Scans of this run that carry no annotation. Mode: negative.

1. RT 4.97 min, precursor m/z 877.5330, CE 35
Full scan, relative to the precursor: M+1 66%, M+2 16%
91.990[10%]
100.933[96%]
115.920[44%]
125.888[13%]
146.816[14%]
158.974[100%]
241.898[18%]
289.248[18%]
364.924[19%]
505.795[18%]
522.698[17%]
524.487[17%]
544.331[22%]
699.558[21%]
739.618[19%]

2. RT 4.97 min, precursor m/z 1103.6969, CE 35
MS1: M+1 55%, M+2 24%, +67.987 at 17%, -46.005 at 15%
119.906[4%]
166.047[5%]
203.036[5%]
231.229[6%]
260.811[5%]
399.972[6%]
550.263[10%]
580.653[6%]
796.457[6%]
915.572[6%]
1013.665[43%]
1023.640[9%]
1057.690[100%]
1065.661[24%]
1067.663[19%]

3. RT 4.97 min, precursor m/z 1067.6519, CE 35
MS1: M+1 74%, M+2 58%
157.097[3%]
172.109[3%]
203.081[3%]
214.118[4%]
418.207[10%]
550.264[10%]
673.337[2%]
691.343[8%]
714.011[2%]
735.364[5%]
969.637[6%]
987.649[42%]
1013.666[3%]
1031.675[100%]
1067.648[4%]

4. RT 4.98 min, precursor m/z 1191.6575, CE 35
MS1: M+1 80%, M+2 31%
109.036[22%]
110.935[20%]
115.920[37%]
158.975[100%]
167.141[25%]
254.830[30%]
372.321[34%]
667.316[35%]
680.658[37%]
944.301[32%]
1034.693[30%]

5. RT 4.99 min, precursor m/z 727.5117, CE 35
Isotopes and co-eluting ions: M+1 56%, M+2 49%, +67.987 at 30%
89.864[27%]
112.986[43%]
120.883[24%]
204.876[25%]
217.996[26%]
235.728[29%]
264.792[30%]
462.405[60%]
480.417[33%]
500.325[25%]
572.093[31%]
691.539[100%]
727.513[55%]

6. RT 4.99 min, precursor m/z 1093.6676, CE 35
136.126[2%]
172.108[4%]
202.200[3%]
203.082[3%]
214.119[4%]
215.081[3%]
298.154[3%]
418.207[10%]
493.334[3%]
516.298[3%]
550.263[9%]
551.887[3%]
691.343[8%]
735.368[5%]
995.649[4%]
1013.664[44%]
1057.689[100%]
1093.671[5%]

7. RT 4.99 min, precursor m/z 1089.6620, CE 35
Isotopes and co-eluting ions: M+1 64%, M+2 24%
123.916[3%]
127.950[3%]
135.139[3%]
135.970[3%]
144.951[3%]
287.793[4%]
476.381[4%]
504.113[4%]
697.336[6%]
711.481[6%]
1043.655[100%]

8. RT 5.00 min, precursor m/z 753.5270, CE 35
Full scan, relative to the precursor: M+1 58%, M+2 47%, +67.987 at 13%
108.925[14%]
151.176[14%]
172.978[18%]
177.958[16%]
182.923[17%]
223.784[17%]
230.206[18%]
267.119[19%]
286.144[19%]
366.907[21%]
450.053[20%]
488.419[46%]
506.428[34%]
631.631[21%]
675.196[21%]
717.550[100%]
719.557[40%]

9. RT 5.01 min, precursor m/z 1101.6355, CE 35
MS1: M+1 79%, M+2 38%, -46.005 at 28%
142.177[18%]
151.152[16%]
195.814[18%]
270.739[20%]
284.148[22%]
322.862[22%]
473.151[25%]
539.096[24%]
539.181[22%]
548.786[24%]
650.991[23%]
1065.660[100%]
1089.236[24%]

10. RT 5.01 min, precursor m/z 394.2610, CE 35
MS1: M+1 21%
72.018[44%]
76.997[46%]
116.050[46%]
125.064[40%]
191.945[100%]
242.075[40%]
333.035[49%]
352.982[42%]

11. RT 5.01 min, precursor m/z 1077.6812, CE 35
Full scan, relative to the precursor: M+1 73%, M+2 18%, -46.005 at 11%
104.878[2%]
121.086[2%]
164.070[4%]
211.796[3%]
342.828[3%]
374.390[4%]
418.207[13%]
452.256[4%]
536.248[4%]
550.264[7%]
571.822[4%]
691.346[7%]
875.874[4%]
957.644[5%]
969.636[5%]
987.649[35%]
1031.675[100%]

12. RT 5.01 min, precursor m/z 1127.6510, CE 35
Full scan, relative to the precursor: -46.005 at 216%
108.095[43%]
150.851[62%]
207.220[69%]
258.237[67%]
303.729[75%]
316.302[74%]
425.433[92%]
488.586[88%]
521.110[74%]
636.768[93%]
680.218[98%]
876.890[77%]
879.212[83%]
1091.666[100%]

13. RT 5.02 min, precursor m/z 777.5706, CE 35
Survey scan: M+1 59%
88.093[42%]
112.961[53%]
115.910[44%]
150.193[49%]
176.895[63%]
233.280[74%]
253.062[66%]
289.949[68%]
393.676[79%]
438.850[72%]
637.350[75%]
744.568[100%]

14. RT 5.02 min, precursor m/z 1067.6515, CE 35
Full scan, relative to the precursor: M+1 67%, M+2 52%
164.071[2%]
172.108[4%]
203.081[4%]
214.118[3%]
239.054[2%]
414.436[2%]
417.114[2%]
418.206[8%]
432.222[3%]
452.916[2%]
536.250[3%]
550.264[7%]
649.336[2%]
691.343[6%]
733.168[2%]
735.369[3%]
871.587[2%]
943.976[3%]
969.639[7%]
987.649[42%]
1031.675[100%]
1067.656[4%]

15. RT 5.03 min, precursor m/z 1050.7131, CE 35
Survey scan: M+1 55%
267.979[43%]
286.758[43%]
453.233[63%]
540.132[49%]
570.226[55%]
916.653[100%]
960.687[89%]

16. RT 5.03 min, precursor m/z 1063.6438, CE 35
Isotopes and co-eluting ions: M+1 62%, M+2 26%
124.951[5%]
127.994[6%]
188.780[9%]
228.796[9%]
321.667[8%]
380.928[9%]
409.153[9%]
1017.639[100%]

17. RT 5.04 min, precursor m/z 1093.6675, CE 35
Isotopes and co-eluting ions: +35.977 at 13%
120.961[4%]
245.807[5%]
295.997[6%]
323.830[6%]
418.207[8%]
441.738[5%]
473.253[5%]
527.140[6%]
711.721[7%]
950.583[8%]
1013.663[24%]
1057.690[100%]

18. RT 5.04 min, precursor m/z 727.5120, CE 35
96.507[8%]
112.986[20%]
126.555[7%]
130.619[8%]
151.420[8%]
173.402[100%]
173.411[58%]
181.693[7%]
359.191[7%]
573.877[7%]

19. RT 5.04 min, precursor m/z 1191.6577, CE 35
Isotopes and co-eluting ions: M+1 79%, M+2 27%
115.920[40%]
152.068[27%]
158.974[100%]
381.261[33%]
904.098[38%]
988.611[35%]
1031.674[52%]
1162.522[38%]

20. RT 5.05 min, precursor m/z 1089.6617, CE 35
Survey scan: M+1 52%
107.109[9%]
108.007[8%]
124.117[11%]
132.988[11%]
214.136[14%]
258.852[14%]
267.133[13%]
489.875[15%]
587.040[14%]
592.227[21%]
635.605[16%]
1043.656[100%]

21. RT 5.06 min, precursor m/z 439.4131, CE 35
135.900[44%]
152.131[40%]
181.151[39%]
214.902[46%]
245.225[41%]
259.808[45%]
272.753[42%]
281.225[43%]
376.932[46%]
439.413[100%]

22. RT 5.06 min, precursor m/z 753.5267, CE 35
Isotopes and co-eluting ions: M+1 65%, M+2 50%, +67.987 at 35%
98.124[7%]
103.938[6%]
114.903[7%]
117.943[7%]
118.112[6%]
123.003[7%]
125.966[7%]
137.019[8%]
168.113[11%]
174.914[8%]
346.067[10%]
391.300[10%]
471.027[10%]
488.420[20%]
501.480[10%]
506.430[44%]
707.560[21%]
717.551[100%]
745.709[13%]
753.527[54%]

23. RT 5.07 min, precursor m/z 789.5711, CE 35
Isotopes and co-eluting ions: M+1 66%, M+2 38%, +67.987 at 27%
96.089[6%]
97.053[6%]
108.104[7%]
136.894[7%]
142.947[9%]
175.960[9%]
203.894[10%]
213.116[9%]
491.936[11%]
514.436[38%]
532.446[30%]
589.444[11%]
743.566[100%]

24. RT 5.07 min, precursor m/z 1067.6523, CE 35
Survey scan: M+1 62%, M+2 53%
142.180[2%]
157.939[2%]
163.148[2%]
164.071[4%]
172.108[4%]
227.041[3%]
237.826[3%]
396.764[3%]
418.207[8%]
432.224[3%]
490.785[3%]
522.398[3%]
536.249[5%]
631.750[3%]
677.327[5%]
691.338[4%]
951.648[3%]
957.633[3%]
969.639[5%]
987.649[41%]
1031.675[100%]
1067.655[8%]

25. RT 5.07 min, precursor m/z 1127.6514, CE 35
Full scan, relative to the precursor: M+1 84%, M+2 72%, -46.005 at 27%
113.100[23%]
128.011[22%]
150.952[29%]
200.798[38%]
449.777[41%]
531.281[39%]
699.990[36%]
906.876[39%]
1047.645[68%]
1091.674[100%]

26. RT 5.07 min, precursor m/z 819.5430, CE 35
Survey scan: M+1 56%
93.965[16%]
102.011[17%]
112.985[100%]
117.855[22%]
154.029[24%]
225.947[29%]
240.243[35%]
264.029[28%]
282.708[31%]
558.249[36%]
615.485[33%]
645.357[37%]
705.638[33%]

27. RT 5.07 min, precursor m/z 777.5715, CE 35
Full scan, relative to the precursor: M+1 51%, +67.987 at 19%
116.071[5%]
168.113[5%]
169.116[3%]
185.165[3%]
186.124[4%]
199.996[2%]
229.154[3%]
230.193[2%]
411.257[4%]
424.997[3%]
446.435[2%]
481.519[3%]
488.420[10%]
489.422[20%]
506.429[7%]
507.433[21%]
536.436[6%]
537.444[9%]
731.566[3%]
732.492[3%]
732.569[100%]

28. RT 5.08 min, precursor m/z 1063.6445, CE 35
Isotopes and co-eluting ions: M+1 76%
104.898[35%]
115.145[35%]
126.092[44%]
189.206[50%]
195.806[46%]
237.075[49%]
253.288[48%]
314.094[46%]
451.976[59%]
567.656[59%]
669.158[57%]
683.315[61%]
1017.636[100%]

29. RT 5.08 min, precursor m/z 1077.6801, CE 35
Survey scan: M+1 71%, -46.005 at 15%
108.939[5%]
116.131[5%]
122.867[7%]
123.047[5%]
135.915[5%]
480.500[8%]
564.834[8%]
574.864[9%]
731.942[9%]
969.632[9%]
987.648[54%]
1031.674[100%]

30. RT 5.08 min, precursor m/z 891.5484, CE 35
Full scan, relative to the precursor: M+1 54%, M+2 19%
100.933[92%]
100.999[6%]
104.849[7%]
115.920[58%]
141.839[8%]
149.162[8%]
158.974[100%]
172.064[8%]
172.109[10%]
203.016[10%]
229.785[10%]
292.726[11%]
512.524[10%]
527.927[10%]

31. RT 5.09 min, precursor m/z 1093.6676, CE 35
104.852[8%]
120.060[7%]
149.850[8%]
187.959[7%]
343.973[9%]
379.177[8%]
455.799[9%]
549.976[9%]
554.520[8%]
873.719[9%]
1013.665[28%]
1057.690[100%]

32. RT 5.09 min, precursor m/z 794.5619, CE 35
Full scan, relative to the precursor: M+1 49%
87.907[15%]
115.999[23%]
121.077[27%]
128.841[23%]
271.307[41%]
304.831[35%]
331.106[33%]
366.953[36%]
458.733[38%]
519.201[37%]
588.171[38%]
624.748[38%]
693.843[48%]
731.565[61%]
741.849[41%]
794.563[100%]

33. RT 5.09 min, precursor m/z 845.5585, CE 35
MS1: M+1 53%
93.009[5%]
101.934[4%]
112.985[100%]
115.952[6%]
123.937[5%]
127.986[5%]
139.006[8%]
148.006[6%]
180.993[9%]
223.134[9%]
227.994[8%]
358.431[9%]
460.909[8%]
479.054[8%]
518.629[9%]
717.532[10%]
731.560[16%]

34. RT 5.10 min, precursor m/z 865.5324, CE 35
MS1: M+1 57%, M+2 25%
93.030[5%]
100.933[64%]
108.948[6%]
112.920[7%]
115.920[51%]
115.923[7%]
123.126[9%]
124.830[7%]
133.021[8%]
153.924[8%]
158.974[100%]
176.069[8%]
220.879[9%]
237.293[9%]
293.917[12%]
371.056[10%]

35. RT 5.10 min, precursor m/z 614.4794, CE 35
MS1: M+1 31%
79.957[4%]
238.965[2%]
268.891[2%]
297.980[2%]
345.233[2%]
369.359[2%]
480.572[2%]
481.548[2%]
580.177[3%]
614.480[100%]

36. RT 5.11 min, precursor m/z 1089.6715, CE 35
121.011[21%]
209.805[32%]
235.256[38%]
237.129[33%]
247.048[31%]
356.360[35%]
367.092[31%]
458.453[32%]
568.957[30%]
616.004[33%]
699.521[34%]
943.081[43%]
970.623[34%]
1043.656[100%]

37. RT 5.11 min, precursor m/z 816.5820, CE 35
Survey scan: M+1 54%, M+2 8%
146.143[6%]
165.094[6%]
173.185[6%]
187.998[7%]
191.200[8%]
232.839[6%]
236.967[7%]
278.301[7%]
334.872[7%]
412.899[8%]
488.419[38%]
506.430[34%]
536.440[18%]
563.122[8%]
574.982[8%]
685.441[8%]
731.566[100%]

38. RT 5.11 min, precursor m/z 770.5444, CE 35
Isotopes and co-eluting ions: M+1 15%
100.967[5%]
102.904[4%]
115.013[4%]
115.086[5%]
116.071[9%]
120.842[6%]
124.838[5%]
126.144[5%]
143.834[6%]
162.164[6%]
168.113[8%]
186.124[8%]
288.718[8%]
441.095[7%]
489.423[26%]
507.434[21%]
732.570[100%]
734.579[10%]
770.548[74%]

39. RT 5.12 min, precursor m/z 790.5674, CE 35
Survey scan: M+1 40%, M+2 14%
91.096[10%]
100.938[11%]
115.060[11%]
126.890[13%]
142.020[14%]
197.862[16%]
199.050[17%]
213.236[16%]
253.278[18%]
462.404[42%]
480.414[56%]
531.441[21%]
538.168[21%]
607.684[19%]
705.548[100%]
744.563[28%]

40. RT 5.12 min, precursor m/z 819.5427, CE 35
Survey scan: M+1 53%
91.943[5%]
112.985[100%]
124.082[7%]
127.041[8%]
191.006[8%]
361.187[10%]
532.801[10%]
562.255[10%]
705.551[11%]
795.695[12%]
819.535[17%]

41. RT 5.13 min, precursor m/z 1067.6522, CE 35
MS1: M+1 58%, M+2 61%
115.886[8%]
177.005[11%]
363.237[13%]
604.845[13%]
769.100[18%]
833.654[16%]
943.287[13%]
972.586[15%]
987.644[49%]
1031.674[100%]

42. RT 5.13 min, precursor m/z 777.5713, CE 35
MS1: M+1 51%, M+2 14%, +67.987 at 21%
116.071[4%]
168.113[6%]
186.123[4%]
298.248[2%]
336.325[3%]
405.346[3%]
411.259[6%]
488.419[29%]
506.430[29%]
536.440[14%]
731.566[100%]

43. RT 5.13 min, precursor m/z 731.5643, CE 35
97.856[33%]
100.933[50%]
110.947[32%]
158.976[37%]
236.969[31%]
463.290[86%]
536.443[41%]
553.342[60%]
595.389[86%]
685.437[100%]
701.088[33%]
731.570[86%]

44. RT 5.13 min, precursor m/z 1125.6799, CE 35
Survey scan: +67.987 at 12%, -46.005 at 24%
125.901[33%]
131.024[32%]
135.121[30%]
159.802[39%]
189.048[46%]
500.008[52%]
599.783[49%]
626.464[46%]
715.881[49%]
1081.682[93%]
1091.676[100%]

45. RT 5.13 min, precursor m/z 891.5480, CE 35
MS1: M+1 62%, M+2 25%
99.925[3%]
100.933[58%]
115.920[50%]
130.921[2%]
158.975[100%]
217.883[3%]
306.235[3%]
323.331[3%]
326.397[3%]
347.008[3%]
360.084[2%]
461.039[4%]
507.813[4%]
695.701[3%]

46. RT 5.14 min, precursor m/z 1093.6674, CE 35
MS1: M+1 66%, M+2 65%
110.127[3%]
126.994[4%]
130.858[4%]
174.957[5%]
276.194[7%]
379.111[6%]
413.485[6%]
418.206[12%]
470.813[6%]
589.231[7%]
596.336[6%]
680.898[9%]
691.345[8%]
1013.663[35%]
1034.437[7%]
1057.690[100%]

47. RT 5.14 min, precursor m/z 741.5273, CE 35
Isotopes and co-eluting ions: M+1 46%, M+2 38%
87.965[3%]
101.024[4%]
101.991[3%]
109.888[4%]
110.101[4%]
116.071[4%]
149.021[5%]
230.762[6%]
292.263[7%]
376.331[7%]
463.407[9%]
481.418[15%]
518.455[23%]
536.468[8%]
698.518[100%]
706.554[46%]

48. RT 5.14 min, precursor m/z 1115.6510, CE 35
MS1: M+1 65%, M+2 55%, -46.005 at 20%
117.871[5%]
120.085[5%]
127.912[5%]
192.130[6%]
225.029[6%]
229.859[6%]
232.108[6%]
243.232[6%]
466.207[11%]
550.264[11%]
729.728[6%]
783.372[7%]
950.690[7%]
1035.644[25%]
1059.079[6%]
1079.675[100%]

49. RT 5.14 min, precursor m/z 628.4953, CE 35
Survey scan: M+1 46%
290.124[2%]
321.024[2%]
359.225[4%]
504.539[2%]
518.121[2%]
518.621[2%]
527.181[2%]
628.495[100%]

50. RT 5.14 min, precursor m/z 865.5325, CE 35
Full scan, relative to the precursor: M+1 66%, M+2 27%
100.933[68%]
115.920[58%]
133.864[5%]
136.129[5%]
158.974[100%]
169.020[5%]
182.004[6%]
194.033[6%]
209.186[5%]
245.035[7%]
398.263[7%]
628.197[8%]

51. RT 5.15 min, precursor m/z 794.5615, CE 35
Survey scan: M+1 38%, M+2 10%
92.939[8%]
92.967[8%]
94.097[7%]
167.879[14%]
182.132[14%]
187.090[16%]
453.766[16%]
480.408[15%]
488.417[20%]
526.212[15%]
617.634[17%]
695.958[16%]
731.565[56%]
794.561[100%]

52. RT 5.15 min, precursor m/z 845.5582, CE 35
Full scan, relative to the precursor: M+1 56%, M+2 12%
104.944[3%]
112.985[100%]
152.877[4%]
172.162[4%]
184.102[4%]
374.013[5%]
413.712[5%]
644.382[4%]
689.612[5%]
731.568[13%]
783.980[6%]
826.493[5%]
843.025[5%]
845.549[7%]

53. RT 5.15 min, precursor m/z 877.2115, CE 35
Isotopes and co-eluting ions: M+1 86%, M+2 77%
91.021[38%]
93.001[14%]
101.884[9%]
117.989[10%]
149.009[33%]
165.040[44%]
166.040[14%]
187.869[12%]
220.153[15%]
223.027[100%]
224.027[46%]
225.024[21%]
239.058[45%]
309.277[15%]
317.763[14%]
321.357[15%]
377.667[18%]
492.452[17%]
555.245[20%]

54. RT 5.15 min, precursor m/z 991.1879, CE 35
100.933[87%]
104.867[56%]
109.934[32%]
115.920[100%]
128.008[49%]
133.915[35%]
147.181[40%]
158.974[90%]
257.320[52%]
280.983[52%]
417.927[60%]
469.690[61%]
590.353[52%]
673.601[52%]
772.314[60%]

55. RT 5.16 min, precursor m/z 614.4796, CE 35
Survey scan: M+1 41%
79.957[6%]
112.950[4%]
112.985[4%]
159.081[4%]
209.173[5%]
219.225[4%]
428.089[5%]
521.091[4%]
590.606[5%]
614.480[100%]

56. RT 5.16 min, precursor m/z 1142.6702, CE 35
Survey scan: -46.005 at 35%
158.799[14%]
203.081[15%]
209.818[17%]
221.827[17%]
233.777[16%]
243.907[16%]
256.940[17%]
320.677[18%]
410.350[18%]
487.397[16%]
490.993[17%]
797.821[23%]
925.678[19%]
1052.738[24%]
1062.669[30%]
1079.676[30%]
1106.692[100%]

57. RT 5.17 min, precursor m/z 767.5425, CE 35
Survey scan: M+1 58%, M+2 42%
116.071[4%]
130.086[5%]
168.113[7%]
186.123[5%]
229.154[3%]
298.248[3%]
336.325[3%]
405.345[5%]
411.259[9%]
488.420[41%]
506.430[40%]
536.441[13%]
731.566[100%]
767.542[67%]

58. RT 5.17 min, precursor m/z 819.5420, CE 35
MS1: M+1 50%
94.882[5%]
112.985[100%]
114.849[6%]
155.826[7%]
172.961[10%]
228.127[9%]
307.791[11%]
474.571[10%]
489.815[12%]
694.816[12%]
705.541[17%]
721.997[11%]
731.565[16%]

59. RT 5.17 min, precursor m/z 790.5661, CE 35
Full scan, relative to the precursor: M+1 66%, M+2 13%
120.057[9%]
120.972[10%]
176.937[15%]
252.046[14%]
269.261[17%]
293.691[15%]
299.893[14%]
315.663[18%]
428.127[16%]
462.406[22%]
480.414[25%]
533.905[16%]
544.308[16%]
705.550[100%]
722.180[18%]
734.213[16%]
744.398[30%]
744.568[28%]

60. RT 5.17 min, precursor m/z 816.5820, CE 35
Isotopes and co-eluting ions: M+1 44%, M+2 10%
109.854[3%]
130.087[6%]
168.113[7%]
186.124[5%]
198.124[4%]
334.930[4%]
488.420[31%]
490.306[5%]
506.431[32%]
536.442[13%]
557.907[5%]
731.566[100%]
784.890[5%]

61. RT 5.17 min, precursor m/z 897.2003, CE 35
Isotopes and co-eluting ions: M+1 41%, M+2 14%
101.046[51%]
102.137[61%]
105.116[52%]
135.007[67%]
135.921[63%]
197.226[77%]
266.777[85%]
306.995[83%]
310.949[79%]
314.201[80%]
344.281[93%]
371.432[100%]
607.195[93%]
651.750[97%]

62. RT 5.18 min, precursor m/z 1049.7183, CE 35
162.010[7%]
190.883[7%]
398.672[9%]
458.184[8%]
472.441[10%]
495.243[42%]
657.334[9%]
742.378[10%]
893.135[11%]
915.660[71%]
947.940[10%]
959.686[100%]
1003.712[29%]

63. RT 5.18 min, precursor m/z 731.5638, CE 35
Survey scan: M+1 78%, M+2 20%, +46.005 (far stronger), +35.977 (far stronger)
115.921[26%]
188.000[24%]
214.808[22%]
286.957[26%]
350.667[30%]
462.287[30%]
463.290[55%]
488.421[35%]
553.338[72%]
566.705[24%]
595.388[49%]
611.456[24%]
685.437[100%]
697.627[24%]
731.572[88%]

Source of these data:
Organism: Homo sapiens
Mass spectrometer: Obitrap ID-X Tribrid
Study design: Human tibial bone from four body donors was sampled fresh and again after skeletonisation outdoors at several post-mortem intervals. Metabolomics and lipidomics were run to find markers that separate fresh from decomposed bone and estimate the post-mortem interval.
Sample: decomposition stage: Skeletonised; time: 219 days post-mortem; clinical group: deceased body donor; material: tibial bone; method: HILIC, negative ESI, metabolomics
Data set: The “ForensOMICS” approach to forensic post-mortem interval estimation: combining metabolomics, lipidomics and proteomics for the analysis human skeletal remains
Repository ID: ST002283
